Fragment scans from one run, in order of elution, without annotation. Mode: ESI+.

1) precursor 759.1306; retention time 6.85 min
86.0976 | 2
124.9996 | 3
184.0737 | 100
185.0764 | 7

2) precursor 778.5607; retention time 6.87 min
184.0752 | 12
185.0771 | 3
388.2952 | 4
389.2964 | 3
635.5361 | 3
637.5449 | 19
760.5782 | 14
761.5842 | 23
762.5861 | 9
778.5618 | 100

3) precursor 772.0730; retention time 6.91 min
184.0727 | 100
185.0756 | 11
599.4974 | 6
600.4982 | 4
723.4875 | 8
724.4886 | 5
760.5791 | 50
761.5825 | 39
766.5688 | 4
772.0671 | 10

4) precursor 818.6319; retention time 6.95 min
184.0734 | 34
760.5815 | 100
810.5969 | 14

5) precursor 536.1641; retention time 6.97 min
147.0649 | 11
149.0449 | 8
281.0513 | 83
299.0620 | 11
326.9661 | 20
341.0174 | 11
415.0354 | 23
503.1060 | 34
519.1382 | 29
536.1655 | 100

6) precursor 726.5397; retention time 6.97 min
337.2733 | 31
339.2879 | 1
363.2883 | 18
364.2588 | 6
390.2762 | 15
460.2824 | 2
486.2927 | 2
585.5209 | 22
708.5287 | 2
726.5387 | 100

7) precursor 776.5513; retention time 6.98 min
184.0727 | 48
185.0755 | 8
307.3020 | 7
361.2714 | 30
387.2875 | 100
390.2743 | 36
416.2899 | 29
635.5349 | 97
748.5704 | 11
760.5859 | 9

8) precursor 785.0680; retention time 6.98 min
124.9994 | 3
184.0730 | 100
185.0771 | 6
760.5677 | 4
761.5848 | 4
782.1039 | 3
782.5460 | 2
782.5756 | 2
783.5609 | 3
785.0768 | 3

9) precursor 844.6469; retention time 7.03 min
184.0732 | 12
786.5965 | 100
844.6414 | 21

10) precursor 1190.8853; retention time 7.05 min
184.0728 | 10
749.5031 | 6
760.5751 | 5
786.5930 | 100
787.5965 | 32
808.5753 | 62
809.5821 | 32
810.5943 | 28
811.5995 | 7
1190.8802 | 35

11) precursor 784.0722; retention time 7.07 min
86.0980 | 1
124.9992 | 3
184.0733 | 100
185.0758 | 5
760.5829 | 4
761.5846 | 6
762.5888 | 8
763.5881 | 5
765.6275 | 2
781.5408 | 1

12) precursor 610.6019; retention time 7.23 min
59.0630 | 67
264.2674 | 6
311.2574 | 8
312.2614 | 16
313.2648 | 9
338.2769 | 14
339.2820 | 9
534.5234 | 14
575.4901 | 100
593.5068 | 12

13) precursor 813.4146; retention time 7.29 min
125.0002 | 4
184.0731 | 100
185.0762 | 28
811.0035 | 9

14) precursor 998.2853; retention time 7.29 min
281.0500 | 5
341.0183 | 5
355.0690 | 16
371.1006 | 18
429.0849 | 12
445.1190 | 11
503.1043 | 8
813.6129 | 3
963.2512 | 12
998.2844 | 100

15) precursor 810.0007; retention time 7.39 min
184.0732 | 100
185.0744 | 4
626.5145 | 4
626.5724 | 2
750.5101 | 3
750.5620 | 7
784.5880 | 3
785.5801 | 2
785.6428 | 2
807.6206 | 4

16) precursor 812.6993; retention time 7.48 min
86.0977 | 2
124.9999 | 4
184.0729 | 100
185.0760 | 25
794.6539 | 9
810.0477 | 9

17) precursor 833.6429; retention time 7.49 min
184.0737 | 2
650.5820 | 11
774.5726 | 19
775.5784 | 1
775.6066 | 1
775.6451 | 1
788.6173 | 1
811.6560 | 1
812.6306 | 1
833.6450 | 100

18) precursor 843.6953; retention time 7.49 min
184.0727 | 15
783.1281 | 1
785.6482 | 100
843.6909 | 16

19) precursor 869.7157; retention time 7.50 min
184.0730 | 16
793.6544 | 1
811.5907 | 6
811.6631 | 100
869.7136 | 12

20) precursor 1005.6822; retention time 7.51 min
184.0730 | 10
810.6000 | 1
811.6594 | 100
1005.6851 | 23

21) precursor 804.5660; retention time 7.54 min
184.0737 | 21
361.2704 | 6
387.2887 | 4
418.3112 | 2
444.3256 | 8
663.5650 | 10
745.4745 | 4
746.6002 | 100
788.6194 | 5
789.6194 | 7

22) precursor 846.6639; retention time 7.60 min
184.0733 | 11
788.6115 | 100
846.6524 | 27

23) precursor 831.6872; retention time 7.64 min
184.0730 | 25
772.6138 | 1
773.6403 | 42
831.6886 | 100

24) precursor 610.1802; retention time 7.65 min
221.0820 | 8
266.9976 | 6
281.0492 | 7
311.2551 | 7
313.2733 | 19
337.2719 | 17
339.2859 | 10
355.0687 | 51
575.4985 | 61
610.1805 | 100

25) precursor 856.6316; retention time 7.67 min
184.0736 | 12
673.5129 | 1
737.5529 | 1
791.5384 | 1
796.6307 | 4
797.6328 | 1
798.6290 | 44
853.9167 | 1
856.6354 | 100

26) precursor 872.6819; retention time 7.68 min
184.0726 | 10
814.6255 | 100

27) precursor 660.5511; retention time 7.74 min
203.1780 | 4
269.2265 | 9
287.2365 | 17
313.2624 | 4
337.2749 | 8
339.2888 | 90
361.2745 | 14
625.5126 | 80
643.5280 | 63
660.5500 | 100

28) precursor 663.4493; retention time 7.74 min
383.1421 | 2
439.2009 | 9
495.2637 | 32
549.5687 | 1
551.3259 | 29
607.3879 | 37
607.4476 | 1
628.5293 | 1
646.5453 | 1
663.4501 | 100

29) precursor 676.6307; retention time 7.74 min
59.0674 | 5
60.0662 | 3
184.0737 | 16
495.2650 | 24
676.6364 | 100

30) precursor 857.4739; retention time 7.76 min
116.9702 | 1
184.0731 | 20
195.0358 | 22
797.0991 | 1
798.6169 | 1
798.6435 | 1
799.6565 | 100
857.4807 | 46

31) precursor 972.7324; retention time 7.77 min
264.2694 | 16
600.6040 | 6
612.6093 | 16
630.6140 | 100
642.5276 | 7
648.6229 | 15
648.6490 | 6
810.6839 | 4
954.7115 | 93
972.7285 | 70

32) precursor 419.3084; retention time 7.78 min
71.0864 | 3
127.1509 | 15
149.0233 | 100
162.9495 | 21
180.9593 | 7
262.2526 | 16
314.9777 | 24
384.3175 | 7
410.2996 | 65

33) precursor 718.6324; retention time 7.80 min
55.0561 | 1
83.0872 | 1
86.0976 | 1
100.1128 | 24
184.0733 | 18
185.0796 | 1
319.1921 | 3
577.5226 | 2
658.4817 | 9
718.6265 | 100

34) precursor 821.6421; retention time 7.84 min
184.0734 | 3
616.5743 | 1
638.5822 | 10
762.5706 | 24
763.6012 | 12
821.6455 | 100

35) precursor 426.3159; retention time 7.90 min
118.9193 | 3
162.9470 | 9
222.0230 | 3
240.0315 | 8
264.2665 | 12
307.2031 | 3
404.3092 | 3
409.2802 | 8
417.3124 | 16
426.3199 | 100

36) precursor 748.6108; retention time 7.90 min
184.0724 | 15
607.5661 | 15
748.6135 | 100

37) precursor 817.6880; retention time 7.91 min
184.0736 | 16
185.0772 | 5
186.0769 | 4
655.6375 | 1
758.5621 | 2
759.5681 | 33
799.6540 | 1
799.6790 | 1
813.6782 | 1
817.6877 | 100

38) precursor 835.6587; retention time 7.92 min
652.5939 | 11
776.5869 | 21
832.9733 | 1
835.6606 | 100

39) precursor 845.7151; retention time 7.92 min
184.0729 | 18
786.5936 | 1
787.5866 | 4
787.6611 | 100
845.7109 | 14

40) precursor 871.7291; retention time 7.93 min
184.0731 | 15
813.6072 | 1
813.6792 | 100
871.7303 | 15

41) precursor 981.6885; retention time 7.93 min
184.0733 | 12
787.6631 | 100
981.6907 | 23

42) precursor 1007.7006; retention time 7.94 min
184.0731 | 12
813.6798 | 100
1007.7031 | 22

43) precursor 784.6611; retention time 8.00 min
184.0737 | 31
236.2374 | 4
264.2690 | 18
586.5850 | 11
604.5981 | 40
622.6105 | 5
643.5944 | 2
749.6143 | 3
766.6501 | 100
784.6547 | 38

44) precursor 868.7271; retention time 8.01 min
59.0636 | 1
184.0735 | 13
630.6130 | 2
792.6555 | 5
808.0308 | 1
809.5752 | 1
810.4960 | 1
810.5983 | 100
816.5989 | 1
868.7264 | 40

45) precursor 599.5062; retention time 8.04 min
59.0638 | 20
59.9078 | 1
564.5054 | 16
582.5213 | 2
599.5108 | 100

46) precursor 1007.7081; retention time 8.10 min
184.0732 | 11
813.6780 | 100
1007.7042 | 19

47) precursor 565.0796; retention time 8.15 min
116.9676 | 5
195.0359 | 27
227.1731 | 4
268.9450 | 3
310.9934 | 6
311.0073 | 5
329.0087 | 15
353.0424 | 4
371.0561 | 100
565.0768 | 13

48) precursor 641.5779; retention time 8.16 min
339.2810 | 8
340.2927 | 17
341.2916 | 14
342.2983 | 13
604.5488 | 8
605.5147 | 5
605.5491 | 5
606.5398 | 100
624.5574 | 8
641.5830 | 22

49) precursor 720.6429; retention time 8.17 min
83.0864 | 2
100.1143 | 30
184.0754 | 23
195.0349 | 3
321.1966 | 2
579.5286 | 55
603.5912 | 23
621.5930 | 7
660.4688 | 11
720.6443 | 100

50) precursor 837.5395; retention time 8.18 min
184.0738 | 14
217.0183 | 22
643.5231 | 100
653.5967 | 14
654.6058 | 37
777.5866 | 13
778.5991 | 95
823.6549 | 12
824.6611 | 4
834.9717 | 6

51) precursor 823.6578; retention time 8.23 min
640.5959 | 10
764.5875 | 22
823.6612 | 100

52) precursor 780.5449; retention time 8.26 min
146.9795 | 1
184.0724 | 5
264.2690 | 3
575.5053 | 2
597.4823 | 8
600.5800 | 1
721.4702 | 13
745.6147 | 2
745.6495 | 1
780.5449 | 100

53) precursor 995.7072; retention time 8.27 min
184.0731 | 12
801.6800 | 100
995.7029 | 22

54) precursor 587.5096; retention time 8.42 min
59.0622 | 60
59.0840 | 3
116.9695 | 5
195.0390 | 6
204.1346 | 3
393.2935 | 5
552.5161 | 8
587.5083 | 100

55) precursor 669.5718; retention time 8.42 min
59.0634 | 15
59.0698 | 2
624.6083 | 5
651.6412 | 11
669.5769 | 100

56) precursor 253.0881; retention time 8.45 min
59.0632 | 41
88.9367 | 2
114.9526 | 2
116.9683 | 62
134.9780 | 5
152.9881 | 2
195.0358 | 100
253.0883 | 11

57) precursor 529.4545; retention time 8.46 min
147.0454 | 14
165.0551 | 19
203.1015 | 11
221.1171 | 26
259.1706 | 30
335.1822 | 4
335.2455 | 12
512.3418 | 7
512.4785 | 4
529.4551 | 100

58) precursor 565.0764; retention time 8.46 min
116.9681 | 4
195.0364 | 19
252.9637 | 3
310.9909 | 3
329.0075 | 15
353.0497 | 3
371.0531 | 100
550.6078 | 2
550.6353 | 3
565.0793 | 8

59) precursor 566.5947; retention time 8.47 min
59.0622 | 77
195.0342 | 68
283.2840 | 38
327.1972 | 41
372.0446 | 33
372.0614 | 49
372.0697 | 22
476.3229 | 37
549.5328 | 100
549.5899 | 27

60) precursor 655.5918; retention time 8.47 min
59.0628 | 29
283.2840 | 11
355.2825 | 10
356.2880 | 10
382.3147 | 15
620.6069 | 10
635.5628 | 30
637.6310 | 100
638.5461 | 10
655.5864 | 16

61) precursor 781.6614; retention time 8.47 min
59.0632 | 6
184.0768 | 7
282.2753 | 15
385.2700 | 5
598.4849 | 13
598.5447 | 6
721.5818 | 8
722.4749 | 20
764.5293 | 7
781.6547 | 100

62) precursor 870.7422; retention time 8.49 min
184.0744 | 7
632.6187 | 4
676.6313 | 3
794.6804 | 10
811.5867 | 3
812.6204 | 37
812.6828 | 3
816.7029 | 4
837.6837 | 3
870.7404 | 100

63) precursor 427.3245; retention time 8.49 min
59.0584 | 7
121.1028 | 3
135.1189 | 11
162.9480 | 23
165.1615 | 3
232.9895 | 49
264.2676 | 12
418.3206 | 100
418.3536 | 5

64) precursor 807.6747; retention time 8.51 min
59.0618 | 5
146.9775 | 2
184.0734 | 9
185.0756 | 2
624.5283 | 3
747.5920 | 8
748.4898 | 2
748.5590 | 8
748.5779 | 2
807.6732 | 100

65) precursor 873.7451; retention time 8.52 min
184.0728 | 15
797.6760 | 1
814.5638 | 3
815.6923 | 100
873.7499 | 18

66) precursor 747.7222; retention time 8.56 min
184.0738 | 7
264.2695 | 21
282.2760 | 3
431.3539 | 4
449.3521 | 1
612.6028 | 2
612.6272 | 2
630.6147 | 100
648.6259 | 40
747.7231 | 29

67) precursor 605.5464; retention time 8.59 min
217.0189 | 6
236.2383 | 15
237.2399 | 10
264.2685 | 16
265.2709 | 15
279.1188 | 3
411.0466 | 7
575.5947 | 5
587.5931 | 12
605.5505 | 100

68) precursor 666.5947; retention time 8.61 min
311.2950 | 3
339.2886 | 20
341.3056 | 2
365.3049 | 2
367.3200 | 21
369.3476 | 4
630.6192 | 2
631.5623 | 100
648.6256 | 9
649.5728 | 6

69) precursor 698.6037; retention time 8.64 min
161.1322 | 3
243.2088 | 3
277.2167 | 4
295.2280 | 8
369.3502 | 100
425.3229 | 3
662.6379 | 4
663.5682 | 13
680.6561 | 5
698.6019 | 87

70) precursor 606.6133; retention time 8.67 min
266.2845 | 21
268.2938 | 1
284.2965 | 3
340.3562 | 8
412.0452 | 1
588.6051 | 28
588.6299 | 1
588.6660 | 2
589.5974 | 1
606.6166 | 100

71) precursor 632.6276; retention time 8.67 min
262.2527 | 1
263.2545 | 3
266.2839 | 13
268.3035 | 2
284.2969 | 3
366.3707 | 2
602.5997 | 1
614.5891 | 1
614.6182 | 20
632.6279 | 100

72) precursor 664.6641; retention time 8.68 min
59.0628 | 13
278.2884 | 10
279.2874 | 16
280.2856 | 9
298.3128 | 5
552.3132 | 7
628.6343 | 12
646.6400 | 52
647.5346 | 6
664.6660 | 100

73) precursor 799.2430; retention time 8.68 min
59.0630 | 17
184.0744 | 13
217.0172 | 41
411.0451 | 87
587.0427 | 7
605.0558 | 13
605.0806 | 24
760.5499 | 8
780.5529 | 8
799.2485 | 100

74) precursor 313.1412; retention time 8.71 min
59.0617 | 5
91.0553 | 89
119.0880 | 8
149.0215 | 100
205.0863 | 63
222.1205 | 4
235.1310 | 9
313.1422 | 42

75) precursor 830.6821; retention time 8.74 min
116.9677 | 5
184.0733 | 34
185.0773 | 4
195.0363 | 100
618.6089 | 5
636.6282 | 1

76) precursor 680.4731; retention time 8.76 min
59.0618 | 1
495.2605 | 27
551.3311 | 21
607.3759 | 7
607.4017 | 27
645.5664 | 3
645.5897 | 4
663.4474 | 100
663.4719 | 27
680.4734 | 13

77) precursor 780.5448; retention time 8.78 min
146.9820 | 1
184.0716 | 5
475.3190 | 1
575.4932 | 3
597.4863 | 5
721.4730 | 13
745.6031 | 1
745.6281 | 4
763.6161 | 2
780.5460 | 100

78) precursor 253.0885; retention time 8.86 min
59.0634 | 40
88.9370 | 2
114.9521 | 2
116.9683 | 59
134.9790 | 5
152.9888 | 2
195.0358 | 100
253.0887 | 11

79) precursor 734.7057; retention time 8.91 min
59.0644 | 6
184.0728 | 15
369.3532 | 7
609.2576 | 2
635.6521 | 4
652.5696 | 3
658.6386 | 2
658.6676 | 3
717.7366 | 2
734.7100 | 100

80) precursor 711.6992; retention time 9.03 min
59.0625 | 10
60.0629 | 4
264.2741 | 4
266.2839 | 2
632.6088 | 3
632.6342 | 3
648.6553 | 2
650.6314 | 4
666.6600 | 2
711.7016 | 100

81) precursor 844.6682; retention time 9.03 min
116.9685 | 3
134.9787 | 1
184.0727 | 6
195.0357 | 58
614.6271 | 1
632.6340 | 3
650.6334 | 1
672.6238 | 1
786.5934 | 14
844.6672 | 100

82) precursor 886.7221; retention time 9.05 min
195.0356 | 13
237.0826 | 42
253.0891 | 16
573.4857 | 13
589.4796 | 100
591.4976 | 18
599.4979 | 45
828.6788 | 36
851.7051 | 36
869.7058 | 26

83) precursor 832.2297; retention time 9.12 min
184.0725 | 6
221.0833 | 4
281.0515 | 6
355.0692 | 22
415.0347 | 3
429.0860 | 3
503.1049 | 4
577.1273 | 3
649.5151 | 3
832.2372 | 100

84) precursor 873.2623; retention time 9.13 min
59.0621 | 5
184.0756 | 4
195.0407 | 2
735.5662 | 2
813.5780 | 2
814.6299 | 5
814.6793 | 2
815.7035 | 4
838.6705 | 2
873.2607 | 100

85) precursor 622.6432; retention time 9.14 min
268.2982 | 15
282.3159 | 3
286.3128 | 3
300.3295 | 1
354.3721 | 7
548.5745 | 1
587.6125 | 1
604.6331 | 30
605.5857 | 2
622.6423 | 100

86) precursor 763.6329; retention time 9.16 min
59.0636 | 10
184.0738 | 43
185.0761 | 8
264.2686 | 15
604.5251 | 4
628.6221 | 7
628.6427 | 6
646.6462 | 100
664.6408 | 6
664.6611 | 15

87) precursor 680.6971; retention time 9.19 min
59.0633 | 7
367.3369 | 5
369.3501 | 20
439.2007 | 5
495.2665 | 21
551.3232 | 22
607.3885 | 33
645.5627 | 6
663.4491 | 100
680.6964 | 59

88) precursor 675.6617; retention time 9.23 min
360.3510 | 69
640.6248 | 100
658.6357 | 4
675.6620 | 21

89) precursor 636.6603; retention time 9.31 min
264.2728 | 2
268.2989 | 16
282.3159 | 3
286.3073 | 3
296.3385 | 1
368.3886 | 6
601.5175 | 4
618.6500 | 30
619.5366 | 2
636.6595 | 100

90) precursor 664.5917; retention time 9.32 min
264.2710 | 17
287.2710 | 4
367.3369 | 12
369.3512 | 100
496.2611 | 6
608.3904 | 9
628.6400 | 4
646.6432 | 41
647.5341 | 5
647.5673 | 14

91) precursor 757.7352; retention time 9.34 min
83.0898 | 1
100.1134 | 25
184.0747 | 4
337.2372 | 4
338.2451 | 5
355.2516 | 4
697.5826 | 12
755.2069 | 2
755.2971 | 3
757.7352 | 100

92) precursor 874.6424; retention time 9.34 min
195.0378 | 2
217.0175 | 37
575.4956 | 3
575.5114 | 2
577.5167 | 3
589.4930 | 2
601.5106 | 2
680.6165 | 89
857.7321 | 2
874.6476 | 100

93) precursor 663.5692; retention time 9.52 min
135.1176 | 5
217.1926 | 6
273.2560 | 7
277.2159 | 9
295.2295 | 23
369.3499 | 100
495.2728 | 10
551.3350 | 14
607.4001 | 6
663.5621 | 87

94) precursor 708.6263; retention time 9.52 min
367.3316 | 21
369.3383 | 11
369.3594 | 30
370.3531 | 7
411.3593 | 19
651.2064 | 21
663.4409 | 19
667.2285 | 94
673.5820 | 31
708.6198 | 100

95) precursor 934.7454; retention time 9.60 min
337.2708 | 2
339.2891 | 2
599.5002 | 2
613.4791 | 5
623.4999 | 38
625.5149 | 17
647.4903 | 1
899.7083 | 1
917.7123 | 11
934.7444 | 100

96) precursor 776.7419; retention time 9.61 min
264.2680 | 9
479.4085 | 19
502.4937 | 8
503.4066 | 26
505.4206 | 6
547.4722 | 4
549.4901 | 3
575.4998 | 100
758.7322 | 44
759.6474 | 4

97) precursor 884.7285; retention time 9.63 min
549.4868 | 3
573.4845 | 40
575.5004 | 61
577.5176 | 5
587.4644 | 2
601.5131 | 2
611.4630 | 3
849.6996 | 2
867.7017 | 18
884.7289 | 100

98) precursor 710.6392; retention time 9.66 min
201.1623 | 6
369.3435 | 3
395.3643 | 14
411.3459 | 3
413.3782 | 36
413.4005 | 6
439.3413 | 5
669.2379 | 27
675.6160 | 4
710.6411 | 100

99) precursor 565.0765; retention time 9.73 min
116.9688 | 3
195.0362 | 24
268.9481 | 5
295.0052 | 2
310.9978 | 4
329.0075 | 15
353.0446 | 3
371.0530 | 100
371.1818 | 2
565.0799 | 9

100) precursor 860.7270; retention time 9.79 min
547.4684 | 5
549.4844 | 78
551.5004 | 34
571.4653 | 3
573.4797 | 4
575.4951 | 6
577.5151 | 7
587.4610 | 4
843.7004 | 18
860.7257 | 100

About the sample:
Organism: Homo sapiens
Study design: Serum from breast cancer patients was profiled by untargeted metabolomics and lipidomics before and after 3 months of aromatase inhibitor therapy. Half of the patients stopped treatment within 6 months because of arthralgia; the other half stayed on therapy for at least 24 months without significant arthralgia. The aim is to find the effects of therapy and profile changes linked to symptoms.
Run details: clinical group: stopped therapy within 6 months due to arthralgia; treatment: before aromatase inhibitor therapy; time: baseline; method: positive mode; material: serum
Dataset: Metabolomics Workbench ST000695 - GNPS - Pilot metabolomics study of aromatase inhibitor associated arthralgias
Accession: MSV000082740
